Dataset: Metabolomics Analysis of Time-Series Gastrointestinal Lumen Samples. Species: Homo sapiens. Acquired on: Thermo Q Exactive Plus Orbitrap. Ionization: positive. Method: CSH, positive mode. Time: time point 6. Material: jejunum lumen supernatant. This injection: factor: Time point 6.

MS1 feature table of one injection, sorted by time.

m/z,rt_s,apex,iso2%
317.0670,27,1.7e5,-
188.1287,27,1.3e5,-
290.1609,27,1.2e5,-
209.1656,27,1.2e5,-
154.1232,27,1.1e5,-
217.1917,27,1.1e5,-
165.0917,27,1.0e5,-
155.1071,27,9.9e4,-
272.1507,27,9.2e4,-
240.1968,27,8.2e4,-
214.0325,28,5.5e5,-
217.1551,28,4.0e5,-
439.2317,28,2.6e5,-
310.2023,28,2.4e5,-
352.2336,28,2.3e5,-
238.1001,28,2.2e5,-
167.1073,28,1.8e5,-
302.1975,28,1.7e5,-
246.1708,28,1.6e5,-
169.0865,28,1.6e5,-
196.1801,28,1.5e5,-
138.0919,28,1.4e5,-
304.1762,28,1.3e5,-
214.0676,28,1.1e5,-
292.2128,28,1.1e5,-
270.2187,28,1.1e5,-
214.1165,28,1.0e5,-
141.9591,28,1.0e5,-
343.1741,28,9.3e4,-
595.3507,28,5.3e5,-
336.2393,28,3.2e5,-
397.2710,28,2.8e5,-
366.2503,28,2.5e5,-
1000.6077,28,2.1e5,-
378.2500,28,1.9e5,-
422.2763,28,1.8e5,-
146.9808,28,1.7e5,-
171.1020,28,1.6e5,-
290.1973,28,1.6e5,-
274.2023,28,1.4e5,-
300.2182,28,1.4e5,-
274.1660,28,1.4e5,-
520.3334,28,1.3e5,-
593.3341,28,1.3e5,-
211.1338,28,1.3e5,-
294.1922,28,1.2e5,-
330.2288,28,1.1e5,-
153.0915,28,1.1e5,-
262.1659,28,1.1e5,-
230.1407,28,1.0e5,-
591.3189,28,9.3e4,-
244.1552,28,9.0e4,-
360.2028,28,8.4e4,-
251.1862,29,4.7e5,-
214.1448,29,3.4e5,-
346.2238,29,2.5e5,-
567.3489,29,2.3e5,-
216.1602,29,2.2e5,-
318.1924,29,2.1e5,-
248.1500,29,2.0e5,-
538.2524,29,1.6e5,-
427.2680,29,1.6e5,-
348.2392,29,1.6e5,-
200.1653,29,1.6e5,-
606.2407,29,1.5e5,-
276.1818,29,1.2e5,-
332.2080,29,1.1e5,-
312.2180,29,1.1e5,-
360.2391,29,1.1e5,-
390.2867,29,1.1e5,-
241.2281,29,1.0e5,-
304.2129,29,1.0e5,-
561.3407,29,8.3e4,-
348.2029,29,8.1e4,-
320.2079,29,3.9e5,-
311.1476,29,3.5e5,-
382.2448,29,2.5e5,-
231.1711,29,2.2e5,-
318.2285,29,1.9e5,-
186.2224,29,1.7e5,-
149.0602,29,1.5e5,-
420.2605,29,1.5e5,-
290.2335,29,1.4e5,-
376.2343,29,1.4e5,-
227.1649,29,1.3e5,-
392.2660,29,1.2e5,-
225.1491,29,1.1e5,-
288.9231,29,1.0e5,-
408.2606,29,1.0e5,-
362.2549,29,9.9e4,-
316.2132,29,9.9e4,-
196.1198,29,9.6e4,-
390.2502,29,9.5e4,-
288.2181,29,9.5e4,-
252.2179,30,4.9e5,-
214.1509,30,3.4e5,-
235.1549,30,2.4e5,-
404.2657,30,1.5e5,-
504.3169,30,1.2e5,-
503.3053,30,1.0e5,-
260.1866,30,9.6e4,-
292.1765,30,8.3e4,-
344.2445,30,8.2e4,-
306.1922,30,5.5e5,-
314.2336,30,4.3e5,-
289.2496,30,3.7e5,-
362.2188,30,3.6e5,-
271.1551,30,3.1e5,-
334.1872,30,3.0e5,-
142.0043,30,2.9e5,-
495.3807,30,2.8e5,-
229.1444,30,2.2e5,-
472.3056,30,1.8e5,-
356.2444,30,1.8e5,-
338.2338,30,1.8e5,-
540.3372,30,1.7e5,-
558.3482,30,1.6e5,-
164.1369,30,1.4e5,-
214.9577,30,1.3e5,-
374.2188,30,9.6e4,-
497.3604,31,4.7e5,-
504.2655,31,4.6e5,-
524.3711,31,4.2e5,-
553.4234,31,4.0e5,-
214.1060,31,3.1e5,-
236.1685,31,3.1e5,-
350.2551,31,2.5e5,17
337.2537,31,2.1e5,-
123.0809,31,2.0e5,-
402.2865,31,1.9e5,-
294.2439,31,1.3e5,-
520.2374,31,1.3e5,-
416.2653,31,1.2e5,-
159.0272,31,1.1e5,-
572.2527,31,3.0e5,-
308.2079,31,2.9e5,-
277.1377,31,2.6e5,-
376.3072,31,2.0e5,-
322.2236,31,1.8e5,-
278.1608,31,1.8e5,-
320.2446,31,1.7e5,-
195.1387,31,1.6e5,-
296.2596,31,1.6e5,-
245.1870,31,1.5e5,-
276.1454,31,1.3e5,-
348.2757,31,4.4e5,-
233.1908,31,3.7e5,-
350.2188,31,2.5e5,-
446.3123,31,2.3e5,-
201.1128,31,1.6e5,-
578.2692,31,1.5e5,-
277.1295,31,9.9e4,-
474.3443,32,4.5e5,-
123.1173,32,3.5e5,-
144.9827,32,3.4e5,-
341.1584,32,2.8e5,-
322.1872,32,2.4e5,-
336.2029,32,2.4e5,-
451.2679,32,1.4e5,-
205.0689,32,1.3e5,-
400.3069,32,1.0e5,-
376.2707,32,3.3e5,-
470.2893,32,1.9e5,-
196.1807,32,1.6e5,-
325.2009,32,8.6e4,-
328.2495,33,4.8e5,-
534.3479,33,3.4e5,-
316.2496,33,1.1e5,-
246.2438,33,1.0e5,-
247.1551,33,8.4e4,-
193.1595,33,8.1e4,-
212.0208,33,4.2e5,-
273.2547,33,4.1e5,-
250.1788,33,3.7e5,-
466.3003,34,2.6e5,-
233.1754,34,2.1e5,-
320.2079,34,1.7e5,-
261.1109,34,1.3e5,-
378.2863,34,8.9e4,-
292.1765,34,3.7e5,-
288.9230,34,3.0e5,-
292.2647,34,2.8e5,-
220.9351,34,2.3e5,-
226.9520,34,1.3e5,-
215.1278,34,1.3e5,-
356.9108,34,1.2e5,-
278.8943,34,1.2e5,-
282.9061,34,9.4e4,-
350.8937,34,9.3e4,-
164.9307,34,8.1e4,-
380.2658,35,1.1e5,-
184.1704,35,8.5e4,-
474.2885,35,1.1e5,-
449.3393,36,2.3e5,-
460.2711,36,2.2e5,-
330.2653,36,1.8e5,-
384.2758,36,1.5e5,-
366.2653,36,1.2e5,-
398.2917,36,1.2e5,-
353.2324,36,9.7e4,-
344.2443,36,9.4e4,-
388.2706,36,9.3e4,-
396.2757,36,8.7e4,-
943.6036,36,4.9e5,-
551.4442,36,4.1e5,-
236.1685,36,4.1e5,-
959.5679,36,3.5e5,-
937.5850,36,3.1e5,-
198.1774,36,2.6e5,-
339.2696,36,2.4e5,-
523.4125,36,2.2e5,-
400.3073,36,1.3e5,-
952.0871,36,1.2e5,-
123.8455,36,8.3e4,-
260.1507,37,2.6e5,-
243.1237,37,2.1e5,-
348.2028,37,1.5e5,-
196.1599,37,1.4e5,-
228.2335,37,1.1e5,-
489.2736,37,9.3e4,-
214.0310,37,4.9e5,-
332.2079,37,2.4e5,-
436.3437,37,1.9e5,-
288.1817,37,1.8e5,-
624.2457,37,1.7e5,-
692.2328,37,1.2e5,-
287.1502,37,1.0e5,-
219.1388,38,2.1e5,-
262.1659,38,1.0e5,-
164.1369,38,9.3e4,-
556.2581,38,3.9e5,-
149.0239,38,2.1e5,-
245.1396,38,1.3e5,-
322.2238,38,1.1e5,-
362.2185,38,8.4e4,-
488.2702,38,4.0e5,-
382.2602,38,2.3e5,-
343.3331,38,1.1e5,-
380.2811,38,1.1e5,-
197.1683,38,8.4e4,-
484.3653,39,2.6e5,-
562.2750,39,1.8e5,-
198.1956,39,1.2e5,-
222.1135,39,9.4e4,-
630.2622,39,9.1e4,-
552.2457,39,8.6e4,-
146.9809,40,1.7e5,-
410.2917,40,2.6e5,-
311.1866,40,1.8e5,-
364.2346,40,1.5e5,-
124.0874,40,1.1e5,-
525.3920,41,1.0e5,-
243.2441,41,8.2e4,-
419.2421,41,4.8e5,-
442.3179,41,3.4e5,-
368.2808,41,2.3e5,-
414.2865,41,2.2e5,-
341.1972,41,1.6e5,-
508.3654,41,1.3e5,-
350.8939,41,1.1e5,-
277.2174,41,1.0e5,-
415.2126,41,8.6e4,-
343.1332,42,1.4e5,-
318.1926,42,8.4e4,-
214.0332,42,4.7e5,-
249.2068,42,3.1e5,-
172.1702,42,1.7e5,-
214.0679,42,1.1e5,-
406.2453,42,1.0e5,-
294.2654,42,9.3e4,-
484.3650,42,3.7e5,-
382.2964,42,2.5e5,-
142.0043,42,2.2e5,-
196.1620,42,1.2e5,-
301.2860,43,4.4e5,-
214.1445,43,2.5e5,-
209.1548,43,1.4e5,-
344.2806,43,8.1e4,-
214.0360,43,3.3e5,-
414.3706,44,4.7e5,-
385.3188,44,3.5e5,-
323.2707,44,2.4e5,-
399.3346,44,1.4e5,-
282.9063,44,1.2e5,-
348.2757,44,1.1e5,-
146.9809,44,1.8e5,-
167.0134,44,1.6e5,-
217.1628,44,1.5e5,-
140.0686,44,1.1e5,-
360.1818,45,4.7e5,-
149.0603,45,3.4e5,-
337.1059,45,3.0e5,-
227.2014,45,4.2e5,-
214.2530,45,3.6e5,-
357.1483,45,3.5e5,-
412.3072,45,3.2e5,-
272.2593,45,1.8e5,-
279.2331,45,1.5e5,-
219.1751,45,1.3e5,-
330.2653,45,1.2e5,-
376.3072,46,5.3e5,-
519.3295,46,4.7e5,-
191.1801,46,4.2e5,-
370.2966,46,3.6e5,-
237.1860,46,3.4e5,-
298.2752,46,2.6e5,-
280.2646,46,2.4e5,-
337.2368,46,2.1e5,-
135.1173,46,1.7e5,-
302.1415,46,1.7e5,-
219.1961,46,1.5e5,-
343.3331,46,1.4e5,-
394.2966,46,1.2e5,-
276.1999,46,9.6e4,-
196.2196,46,9.3e4,-
302.3066,46,1.3e5,-
318.2289,47,1.4e5,-
324.8944,47,1.1e5,-
460.8697,47,9.2e4,-
214.1441,48,2.1e5,-
392.8822,48,9.9e4,-
273.1709,48,1.7e5,-
214.1476,49,4.8e5,-
214.0306,49,3.8e5,-
214.9576,49,1.1e5,-
418.8814,49,1.0e5,-
220.0517,49,8.4e4,-
198.1784,50,1.3e5,-
350.8939,50,1.3e5,-
230.2487,51,3.2e5,-
290.1974,51,1.1e5,-
370.2966,51,8.7e4,-
196.1564,51,8.6e4,-
196.1620,52,1.5e5,-
360.3122,52,1.2e5,-
196.1214,52,8.2e4,-
542.3264,52,1.1e5,-
198.1774,53,2.5e5,-
198.1962,53,9.7e4,-
159.0272,53,8.3e4,-
252.0466,53,9.7e4,-
298.2751,54,1.6e5,-
327.0793,54,8.9e4,-
278.8943,54,2.0e5,-
256.0833,54,1.4e5,-
198.1964,55,1.1e5,-
214.1508,55,2.7e5,-
214.1129,55,1.2e5,-
490.2920,57,8.1e4,-
124.0874,57,9.9e4,-
476.2790,57,1.2e5,-
164.1369,58,8.3e4,-
432.2398,58,8.1e4,-
219.1961,59,1.1e5,-
214.0646,59,9.1e4,-
236.2228,59,8.3e4,-
371.1643,59,1.2e5,-
316.2859,60,2.5e5,-
573.3059,60,1.7e5,-
555.2952,61,1.6e5,-
294.2075,61,1.0e5,-
200.2017,61,8.1e4,-
302.1417,62,8.4e4,-
516.3081,63,4.7e5,-
214.1452,63,4.0e5,-
315.1968,63,2.7e5,-
304.3010,63,2.2e5,-
329.3175,63,1.1e5,-
123.5790,63,1.0e5,-
214.0329,63,4.6e5,-
438.2155,63,1.2e5,-
523.4966,63,1.1e5,-
163.0759,63,9.5e4,-
509.4807,63,8.7e4,-
196.1194,63,8.5e4,-
267.1731,64,2.7e5,-
238.2539,64,1.2e5,-
140.0687,64,9.7e4,-
370.2278,64,9.1e4,-
135.1020,64,5.2e5,-
388.2133,64,1.2e5,-
152.9477,64,1.1e5,-
139.1235,65,5.2e5,-
696.4190,65,4.8e5,-
701.3746,65,2.0e5,-
537.3051,65,2.0e5,-
214.1164,65,1.2e5,-
566.3244,65,1.1e5,-
491.3265,65,1.0e5,-
532.3499,65,2.4e5,-
542.3236,65,1.6e5,-
353.2700,65,8.5e4,-
297.2047,66,1.8e5,-
210.0591,67,8.3e4,-
214.0679,67,1.3e5,-
478.2949,67,1.1e5,-
346.8821,67,1.0e5,-
285.1625,68,1.7e5,-
330.2206,68,1.4e5,-
313.1447,68,3.4e5,-
